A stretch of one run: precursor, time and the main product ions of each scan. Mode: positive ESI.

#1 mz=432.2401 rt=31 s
86.0973 <12>; 132.1027 <14>; 137.0463 <36>; 188.0608 <21>; 206.0718 <26>; 224.0816 <55>; 301.1443 <14>; 319.1555 <100>; 320.1548 <14>; 337.1649 <62>

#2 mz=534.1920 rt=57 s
120.0804 <17>; 166.0868 <19>; 196.0654 <20>; 197.0446 <13>; 222.0450 <54>; 240.0553 <79>; 316.1030 <37>; 369.1131 <100>; 370.1161 <20>; 387.1239 <36>

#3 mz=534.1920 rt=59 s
120.0810 <26>; 166.0879 <17>; 167.0356 <13>; 204.0354 <15>; 222.0452 <57>; 240.0562 <84>; 316.1030 <19>; 369.1133 <100>; 370.1183 <26>; 387.1214 <30>

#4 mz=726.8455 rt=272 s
110.0718 <35>; 120.0809 <22>; 136.0764 <100>; 171.0778 <24>; 189.0895 <33>; 217.0820 <52>; 382.2466 <29>; 453.2243 <18>; 584.3217 <20>; 697.4028 <24>

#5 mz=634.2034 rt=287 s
484.2477 <5>; 502.2594 <8>; 520.2681 <17>; 521.2732 <4>; 534.2204 <9>; 536.2350 <100>; 537.2389 <33>; 538.2345 <11>; 554.2477 <10>

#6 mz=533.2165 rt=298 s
142.9391 <100>; 417.2369 <27>; 435.2464 <15>; 447.2420 <16>; 465.2536 <24>; 483.2633 <74>; 484.2692 <22>; 531.3266 <19>; 531.3624 <18>; 533.2159 <16>

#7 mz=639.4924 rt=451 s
321.2151 <8>; 339.2243 <58>; 340.2279 <9>; 357.2355 <100>; 358.2385 <21>; 375.2455 <50>; 376.2505 <10>; 639.4907 <24>

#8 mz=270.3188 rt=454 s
71.0885 <7>; 85.1031 <12>; 270.3190 <100>

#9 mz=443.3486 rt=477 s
95.0867 <69>; 121.1010 <38>; 161.1332 <48>; 163.1504 <49>; 177.1651 <35>; 187.1496 <41>; 189.1630 <46>; 201.1688 <54>; 407.3408 <45>; 441.3042 <100>

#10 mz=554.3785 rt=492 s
117.0923 <4>; 177.1121 <3>; 551.2752 <7>; 551.6420 <6>; 552.2809 <4>; 554.3807 <100>

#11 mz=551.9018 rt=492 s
117.0940 <87>; 355.0801 <100>

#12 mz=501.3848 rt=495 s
328.2394 <1>; 372.2251 <8>; 373.2223 <2>; 484.3101 <6>; 485.3058 <2>; 498.3776 <1>; 499.2862 <2>; 499.3480 <23>; 501.3846 <100>

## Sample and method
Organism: Mus musculus
Mass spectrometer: maXis
Study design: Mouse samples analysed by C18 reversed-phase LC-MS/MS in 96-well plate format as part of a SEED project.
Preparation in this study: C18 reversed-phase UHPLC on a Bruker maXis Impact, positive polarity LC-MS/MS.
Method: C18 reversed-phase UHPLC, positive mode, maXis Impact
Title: SEED - select analysis files
Keywords: SEED
